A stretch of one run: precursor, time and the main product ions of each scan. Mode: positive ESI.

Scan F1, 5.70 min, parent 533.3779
m/z | RA
153.1314 | 999
181.1619 | 829
163.1511 | 613
171.1388 | 513
135.1195 | 385
199.1729 | 352
154.1325 | 238
97.0680 | 150
164.1536 | 112
182.1638 | 111
107.0878 | 103
139.1177 | 81
95.0857 | 75
79.0549 | 69
109.1023 | 67
111.1126 | 58
93.0711 | 38
101.0608 | 38
133.1034 | 37
161.1259 | 37
112.0851 | 35
183.1342 | 34
136.1280 | 33
137.1427 | 32
189.1605 | 31
255.1967 | 31
315.2330 | 31
143.1014 | 30

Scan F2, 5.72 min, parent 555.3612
m/z | RA
409.2937 | 999
357.1887 | 526
211.1321 | 507
385.2234 | 269
239.1645 | 249
410.2964 | 170
313.0969 | 111
465.2470 | 104
386.2245 | 82
411.3032 | 73
451.2379 | 68
535.3271 | 67
187.0599 | 61
512.6181 | 57
423.2048 | 54
507.3212 | 53
537.3380 | 51
286.1791 | 49
212.1289 | 43
274.1916 | 41
312.1060 | 41
358.2021 | 41
553.3195 | 38
169.0499 | 37
181.1728 | 36
299.3569 | 35
295.2684 | 34
538.3392 | 34

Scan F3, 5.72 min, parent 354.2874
m/z | RA
172.0773 | 999
159.0698 | 405
352.2733 | 381
186.0980 | 261
185.0194 | 212
158.0618 | 179
184.0756 | 169
160.0770 | 121
173.0917 | 121
226.1100 | 121
298.2110 | 121
341.9050 | 121
212.0732 | 116
162.1319 | 101

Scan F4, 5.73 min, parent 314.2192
m/z | RA
175.0653 | 999
146.0616 | 604
174.0597 | 310
162.0507 | 243
188.0690 | 220
198.0944 | 214
186.0558 | 203
216.1020 | 203
176.0703 | 192
151.0156 | 186
192.0645 | 181
255.1152 | 181
119.0667 | 169
296.3277 | 164
263.1076 | 147
147.0628 | 135
169.1535 | 130
244.1360 | 130
312.3763 | 130
297.3311 | 124
312.2079 | 113

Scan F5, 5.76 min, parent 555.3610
m/z | RA
409.2932 | 999
211.1339 | 998
357.1897 | 930
239.1644 | 392
410.2913 | 370
385.2245 | 323
187.0618 | 240
169.0496 | 189
240.1719 | 181
358.1888 | 134
413.2167 | 97
268.1567 | 85
291.1977 | 85
212.1324 | 79
301.0912 | 79
391.0017 | 79
537.3370 | 79
85.0221 | 75
239.2443 | 69
171.0075 | 67
172.0677 | 67
274.1621 | 67
354.1647 | 67
257.1762 | 65
306.1293 | 65
253.1545 | 63
288.2034 | 59
396.2945 | 59

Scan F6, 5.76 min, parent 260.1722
m/z | RA
175.0688 | 999
147.0719 | 577
188.0964 | 178
160.0715 | 132
186.0441 | 116
176.0705 | 101
148.0696 | 97
146.0647 | 89
89.9290 | 85
174.0560 | 62

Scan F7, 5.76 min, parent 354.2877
m/z | RA
352.2692 | 999
172.0765 | 901
159.0684 | 813
173.0844 | 490
186.0972 | 480
184.0786 | 451
101.0289 | 372
198.0948 | 363
185.0803 | 353
214.1298 | 304
284.2502 | 265
171.0325 | 235
199.0944 | 216
190.9886 | 206
292.2537 | 206
299.1977 | 196

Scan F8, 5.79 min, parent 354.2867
m/z | RA
354.2826 | 999
172.0790 | 196
352.2614 | 169
198.0916 | 81
173.0871 | 65
159.0742 | 63
186.0933 | 57
242.1417 | 35
351.3156 | 35
187.0976 | 29
184.0759 | 27
185.0849 | 22
199.0796 | 22
255.1259 | 21
256.1960 | 18
226.1295 | 17
229.1395 | 16
257.1661 | 16
312.2642 | 16
313.2449 | 16
214.1299 | 15
270.1855 | 14

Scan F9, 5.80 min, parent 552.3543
m/z | RA
409.2926 | 999
357.1867 | 516
385.2220 | 383
239.1639 | 248
171.1429 | 242
163.1479 | 222
211.1329 | 163
187.0601 | 141
317.1262 | 127
181.1613 | 99
245.0366 | 99
169.0486 | 95
449.2753 | 95
257.1661 | 89
410.2913 | 89
358.1979 | 81
305.1483 | 71
107.0814 | 63
210.1565 | 63
185.0110 | 59
335.1856 | 55
336.1082 | 54
203.0135 | 52
451.3093 | 52
373.1493 | 50
135.0002 | 48
153.1297 | 48
189.0031 | 48

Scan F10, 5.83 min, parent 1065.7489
m/z | RA
199.1718 | 999
171.1413 | 688
181.1617 | 394
153.1299 | 380
217.1843 | 270
387.3103 | 260
189.1502 | 228
293.1275 | 213
369.3010 | 169
163.1516 | 150
275.1179 | 111
172.1440 | 97
239.0954 | 91
200.1757 | 88
388.3115 | 81
182.1642 | 73
154.1354 | 58
294.1311 | 50
129.0558 | 50
135.1180 | 49
218.1866 | 43
370.3047 | 41
190.1538 | 40
153.0594 | 38
257.1029 | 36
351.2898 | 30
213.0860 | 24

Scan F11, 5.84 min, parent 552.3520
m/z | RA
409.2889 | 999
357.1943 | 554
211.1355 | 405
239.1639 | 307
385.2199 | 245
153.1309 | 156
199.1697 | 126
163.1483 | 99
169.0538 | 85
245.1066 | 78
285.1710 | 66
231.1412 | 64
263.0565 | 64
147.1172 | 62
287.1118 | 62
171.1670 | 60
300.1079 | 60
456.9821 | 60
129.0610 | 59
172.1431 | 59
189.0119 | 59
95.0904 | 57
203.0201 | 57
273.1344 | 57
394.2606 | 57
121.0995 | 55
210.0919 | 55
247.0463 | 55

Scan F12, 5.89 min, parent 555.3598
m/z | RA
409.2919 | 999
385.2224 | 724
211.1311 | 679
358.1941 | 618
535.3193 | 404
357.1928 | 381
270.1926 | 374
553.3423 | 336
161.1352 | 328
537.3532 | 328
287.2015 | 297
337.2538 | 297
288.1898 | 290
441.1381 | 290
327.1124 | 259
172.0675 | 252
190.1700 | 252
336.1778 | 252
316.2297 | 236
170.0501 | 229
156.9554 | 214
239.1651 | 206
283.2630 | 206
287.1112 | 206
302.1979 | 206
229.1488 | 198
266.1665 | 198
299.1847 | 198

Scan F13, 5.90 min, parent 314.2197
m/z | RA
175.0631 | 999
188.0729 | 447
297.3422 | 322
202.0945 | 256
296.3253 | 243
172.0758 | 230
147.0706 | 197
214.0829 | 197
288.1165 | 197
186.0526 | 191
231.1214 | 191
312.1849 | 191
146.0751 | 184
160.0690 | 184
260.0563 | 177
104.0557 | 171
154.0226 | 158
189.0729 | 158
268.2190 | 151
312.3613 | 151
298.3322 | 145
132.0466 | 138
296.2191 | 118

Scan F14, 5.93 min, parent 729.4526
m/z | RA
437.3231 | 999
315.1067 | 868
239.1670 | 366
583.3784 | 329
531.2806 | 314
333.1184 | 269
438.3331 | 247
532.2950 | 228
584.3705 | 168
548.2713 | 161
135.1185 | 131
316.1025 | 120
317.1145 | 120
267.1867 | 116
262.1368 | 112
257.1761 | 108
310.2959 | 105
685.4367 | 101
418.2560 | 97
169.0542 | 94
385.2048 | 94
343.2029 | 90
591.5077 | 90
85.0291 | 86
307.1042 | 82
311.1947 | 82
129.0535 | 79
163.1562 | 79

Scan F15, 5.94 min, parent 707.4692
m/z | RA
199.1717 | 999
181.1606 | 677
163.1492 | 581
153.1290 | 269
182.1646 | 212
239.0891 | 144
85.0291 | 139
129.0535 | 138
171.1373 | 138
191.1824 | 116
107.0879 | 104
209.1891 | 99
217.1835 | 94
164.1557 | 86
227.2052 | 86
200.1639 | 79
425.2065 | 74
622.1705 | 72
111.0725 | 71
147.0677 | 71
101.1057 | 69
97.1047 | 65
121.0993 | 65
257.1019 | 65
201.0770 | 64
228.2043 | 62
153.0616 | 60
275.1105 | 60

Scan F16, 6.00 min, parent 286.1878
m/z | RA
175.0648 | 999
186.0569 | 986
188.0726 | 304
146.0640 | 260
187.0555 | 196
174.0571 | 194
200.0801 | 135
176.0771 | 116
241.1504 | 98
201.0851 | 94
147.0627 | 91
173.0860 | 84
229.1294 | 80
159.0868 | 78
215.0818 | 78
199.0732 | 75
105.0332 | 73
162.0588 | 68
168.0940 | 68
189.0867 | 66
177.0696 | 64
202.0825 | 64
266.2183 | 62
183.0809 | 59
284.2238 | 59
230.0276 | 52
198.0822 | 48
244.1432 | 48

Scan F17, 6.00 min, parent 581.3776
m/z | RA
265.1791 | 999
435.3043 | 795
357.1918 | 585
411.2318 | 453
187.0536 | 392
257.1758 | 287
436.2916 | 215
163.1479 | 199
216.9461 | 199
385.2202 | 193
270.1849 | 182
301.1460 | 171
239.1706 | 166
242.1214 | 166
367.2130 | 149
578.4038 | 143
454.2463 | 132
268.1771 | 127
240.1715 | 121
296.2110 | 121
422.2670 | 121
372.2871 | 116
386.2263 | 116
211.1274 | 105
437.3307 | 105
358.1885 | 88

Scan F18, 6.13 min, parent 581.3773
m/z | RA
581.3701 | 999
385.2194 | 347
239.1632 | 310
435.3140 | 252
563.3740 | 182
286.1830 | 114
241.1405 | 109
375.3064 | 107
436.3018 | 104
270.1708 | 97
274.1809 | 85
386.2188 | 82
412.2031 | 82
564.3659 | 80
271.1182 | 78
411.1943 | 78
314.1022 | 68
381.1698 | 68
169.0495 | 63
284.1594 | 63
341.1343 | 63
387.2206 | 61
438.3176 | 61
562.5107 | 61
161.1270 | 58
182.1607 | 58
255.1457 | 58
297.2101 | 58

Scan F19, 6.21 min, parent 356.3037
m/z | RA
159.0670 | 999
172.0755 | 859
184.0878 | 684
268.1246 | 526
242.2104 | 438
298.2216 | 421
354.2851 | 298

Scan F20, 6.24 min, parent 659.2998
m/z | RA
413.0313 | 999
200.0966 | 942
288.2026 | 913
426.2183 | 742
583.2538 | 713
265.0961 | 685
595.8084 | 685
395.0569 | 656
582.2266 | 656
495.2617 | 571

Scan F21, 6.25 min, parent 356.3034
m/z | RA
354.2811 | 999
159.0703 | 626
160.0768 | 573
200.0656 | 426
172.0708 | 413
324.2133 | 413
161.0783 | 400
249.1538 | 373
346.1606 | 373
185.0885 | 253

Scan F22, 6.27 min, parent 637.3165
m/z | RA
337.0213 | 999
581.2403 | 564
393.0858 | 322
637.3091 | 271
525.1764 | 213
582.2482 | 165
394.1006 | 144
469.1254 | 128
583.2546 | 114
147.1194 | 111
260.9822 | 107
526.1906 | 91
565.1749 | 85
134.1054 | 58
227.0407 | 58
470.1280 | 54
91.0566 | 50
159.1188 | 50
338.0383 | 50
141.0729 | 49
184.9935 | 49
283.1039 | 49
232.1206 | 47
239.0469 | 47
256.2058 | 47
257.0636 | 47
387.1918 | 47
449.1531 | 47

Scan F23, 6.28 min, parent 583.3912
m/z | RA
583.3870 | 999
437.3263 | 261
385.2263 | 245
239.1670 | 204
565.3818 | 188
187.0587 | 132
368.3400 | 111
314.2154 | 101
287.1869 | 90
95.0902 | 88
301.1003 | 85
200.0789 | 83
292.7112 | 83
440.2417 | 80
381.2572 | 77
211.1275 | 75
386.3143 | 75
438.3239 | 75
567.3894 | 75
286.1873 | 72
480.2946 | 70
300.0963 | 67
413.2605 | 67
439.2079 | 67
159.0706 | 65
168.0198 | 65
173.9454 | 62
311.2945 | 62

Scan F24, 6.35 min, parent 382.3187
m/z | RA
172.0772 | 999
173.0890 | 781
224.0445 | 708
256.1883 | 636
184.0669 | 563
159.0690 | 472
251.1098 | 454
326.2432 | 454
187.1060 | 400
341.0217 | 345

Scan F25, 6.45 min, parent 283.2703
m/z | RA
186.0563 | 999
149.1338 | 291
95.0863 | 246
200.0824 | 224
150.0225 | 170
126.0946 | 166
69.0720 | 157
115.0533 | 157
120.0633 | 157
136.1205 | 148
235.1504 | 148
229.1005 | 143
73.0638 | 134
198.1002 | 134
118.0604 | 130
121.1024 | 130
153.1300 | 121
163.1479 | 121
202.0842 | 121
114.9644 | 116
201.0808 | 116
228.2427 | 112
226.1159 | 107
256.1343 | 94
83.0890 | 90
188.0708 | 90

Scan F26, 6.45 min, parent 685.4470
m/z | RA
439.2123 | 999
168.0115 | 978
517.3915 | 895
327.2325 | 833
170.0085 | 666
307.1551 | 562
440.2014 | 520
286.1830 | 458
496.2700 | 458
494.1566 | 437
495.2624 | 437
402.2733 | 416
412.2808 | 416

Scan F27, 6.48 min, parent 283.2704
m/z | RA
226.1033 | 999
186.0579 | 789
266.1354 | 552
120.0571 | 405
93.0748 | 356
188.0751 | 314
107.0576 | 272
121.0993 | 259
88.0769 | 251
227.0984 | 251
164.1548 | 245
84.0972 | 238
135.1183 | 230
95.0591 | 224
148.0850 | 217
174.0632 | 196
175.0627 | 196
69.0615 | 175
183.0739 | 175
101.0608 | 168
115.0876 | 168
162.0589 | 168
198.0961 | 168
239.1356 | 154
123.0779 | 147
156.0703 | 147
159.0787 | 147
189.0905 | 147

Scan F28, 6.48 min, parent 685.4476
m/z | RA
327.2308 | 999
495.3904 | 475
311.2960 | 425
326.2715 | 400
354.2964 | 387
401.0600 | 375
439.1859 | 375
332.2162 | 362
547.4716 | 337
260.1855 | 312
553.3574 | 300
281.1484 | 287
242.0522 | 275
603.4418 | 250
537.1792 | 237

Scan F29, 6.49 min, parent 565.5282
m/z | RA
294.0647 | 999
265.2561 | 712
247.2442 | 614
266.2536 | 305
149.1354 | 278
283.2658 | 193
97.1021 | 182
295.0627 | 162
209.1903 | 153
529.4918 | 153
163.1521 | 149
153.1275 | 140
95.0840 | 90
107.0879 | 88
111.1115 | 88
120.0914 | 88
129.0970 | 88
224.1018 | 83
101.0608 | 81
71.0889 | 77
135.1221 | 75
151.1607 | 75
231.2087 | 75
85.0938 | 72
152.1615 | 72
273.1584 | 70
84.0914 | 68
530.5082 | 68

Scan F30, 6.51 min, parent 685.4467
m/z | RA
327.2303 | 999
81.0738 | 710
181.1215 | 688
259.9536 | 666
548.0177 | 666
536.1752 | 621
552.3384 | 621
97.1021 | 577
141.1335 | 577
273.0320 | 577
149.1262 | 555
419.0385 | 555
173.1227 | 533
305.2528 | 533
198.8727 | 511
497.2791 | 511
358.2908 | 489
537.3713 | 489
303.2294 | 466
456.3549 | 466
181.0271 | 444
328.1047 | 422
547.4583 | 400

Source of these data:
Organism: Pseudomonas aeruginosa
Acquired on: microTOF LC
Preparation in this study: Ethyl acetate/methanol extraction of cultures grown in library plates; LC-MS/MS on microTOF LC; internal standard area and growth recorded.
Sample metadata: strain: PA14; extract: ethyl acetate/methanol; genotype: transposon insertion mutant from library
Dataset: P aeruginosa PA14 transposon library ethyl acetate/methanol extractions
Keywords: proteomics
